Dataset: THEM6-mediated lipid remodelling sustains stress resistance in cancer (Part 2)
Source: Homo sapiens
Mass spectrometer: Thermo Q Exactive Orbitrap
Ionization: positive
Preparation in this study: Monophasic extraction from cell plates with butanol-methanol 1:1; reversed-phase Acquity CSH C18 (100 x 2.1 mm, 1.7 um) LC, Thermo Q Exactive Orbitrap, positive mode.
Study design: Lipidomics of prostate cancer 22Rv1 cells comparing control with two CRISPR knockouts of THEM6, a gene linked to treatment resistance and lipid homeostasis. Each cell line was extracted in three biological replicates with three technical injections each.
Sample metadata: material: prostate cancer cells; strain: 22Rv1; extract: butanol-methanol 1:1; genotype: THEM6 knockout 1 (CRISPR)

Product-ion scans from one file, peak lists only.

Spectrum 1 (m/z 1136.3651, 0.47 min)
mz,Relative
1118.6976,83.5
986.6043,100.0
943.5847,72.3
854.5263,74.5
749.4537,72.0
706.4529,70.1
635.3923,63.2
591.3523,67.6
573.3448,82.8
547.3369,74.4
546.3522,52.5
529.3213,49.6
503.3123,61.3
485.2991,91.6
441.2705,94.1
415.2690,78.7
414.2738,89.0

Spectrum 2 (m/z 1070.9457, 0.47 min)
mz,Relative
987.6005,57.3
811.5031,74.3
759.3825,53.1
689.9076,47.6
580.7379,44.0
547.3352,44.6
529.3204,58.3
459.2870,46.7
458.2954,93.9
444.9906,50.4
441.2714,100.0

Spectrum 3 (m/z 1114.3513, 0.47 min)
mz,Relative
1092.6742,94.1
1074.6676,86.1
987.6159,77.4
986.6310,80.6
942.5805,96.2
916.5555,66.5
899.5659,63.1
810.5007,85.7
767.4809,61.4
661.3976,73.6
634.4073,86.2
529.3269,68.8
502.3224,79.2
485.2982,97.3
458.2996,66.1
442.2761,59.6
441.2703,100.0
414.2693,74.2

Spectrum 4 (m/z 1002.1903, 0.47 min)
mz,Relative
987.6220,70.5
986.5948,57.8
943.5748,77.3
899.5675,100.0
858.4229,57.3
731.5432,59.0
679.4161,63.8
678.4193,80.1
617.3798,61.3
529.3197,53.2
503.3044,66.3
459.2809,67.8
458.2969,61.3
441.2698,83.8
415.2548,77.1
414.2722,51.2

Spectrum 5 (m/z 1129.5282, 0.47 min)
mz,Relative
1119.6965,66.7
1118.6969,95.4
1075.6552,60.5
1074.6725,71.9
1031.6302,76.8
987.6231,51.6
986.6105,63.4
898.5554,56.9
854.5348,54.7
749.4529,61.0
722.4530,60.0
678.4240,53.9
617.3746,64.9
529.3204,57.6
485.2951,94.6
441.2720,100.0
415.2606,75.6
414.2702,61.4

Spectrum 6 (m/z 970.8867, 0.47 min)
mz,Relative
916.5752,41.7
898.5676,35.3
872.5502,34.9
855.5211,30.5
811.4943,31.5
810.5085,31.0
740.4667,32.5
722.4581,39.7
696.4467,32.5
635.3864,32.3
590.3743,35.5
529.3254,44.5
503.3104,46.1
485.2979,30.1
459.2816,86.6
441.2713,100.0
415.2566,50.1
414.2691,32.1

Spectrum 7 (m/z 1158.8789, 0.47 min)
mz,Relative
933.3550,55.3
766.4898,66.3
722.4504,49.5
678.4344,69.3
590.3837,79.0
503.3093,51.4
485.2972,100.0
459.2801,64.2
458.2987,53.5
441.2708,79.6
439.2614,45.2
415.2562,55.4

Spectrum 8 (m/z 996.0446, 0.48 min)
mz,Relative
898.5458,32.6
855.5223,31.2
828.5204,29.1
766.4782,25.2
723.4410,33.8
694.4270,28.3
635.3993,26.7
634.3986,30.6
547.3403,27.0
546.3484,31.7
529.3259,25.0
503.3131,41.8
459.2819,27.4
441.2694,100.0
415.2555,31.6
414.2693,45.6

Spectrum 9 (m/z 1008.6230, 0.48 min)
mz,Relative
942.5950,82.5
854.5232,87.1
833.0566,62.6
767.4722,67.3
756.1828,66.1
664.4228,78.1
634.4042,85.5
566.6345,70.9
529.3237,94.2
503.3083,73.4
485.3003,77.3
441.2712,100.0
415.2555,93.8

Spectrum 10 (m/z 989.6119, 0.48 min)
mz,Relative
986.6178,77.1
943.5897,40.5
942.5781,67.0
855.5315,47.4
828.5241,38.5
811.5002,47.2
810.5081,85.3
740.4687,41.5
722.4523,44.4
573.3550,39.6
529.3229,48.0
503.3098,47.0
485.2971,45.2
459.2818,84.4
458.3006,42.6
441.2706,100.0
415.2559,43.2
414.2718,45.1

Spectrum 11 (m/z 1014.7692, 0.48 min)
mz,Relative
898.5543,100.0
739.2224,61.1
679.4215,82.2
661.4156,68.3
609.0216,55.4
529.3297,70.8
516.5222,58.2
503.3111,61.9
467.2868,55.1
441.2733,65.3

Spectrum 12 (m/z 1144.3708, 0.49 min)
mz,Relative
1092.6876,77.7
942.5670,61.9
679.2960,55.7
634.4005,57.8
617.3842,54.2
529.3247,100.0
485.3002,56.3
458.2988,75.2
441.2689,95.8
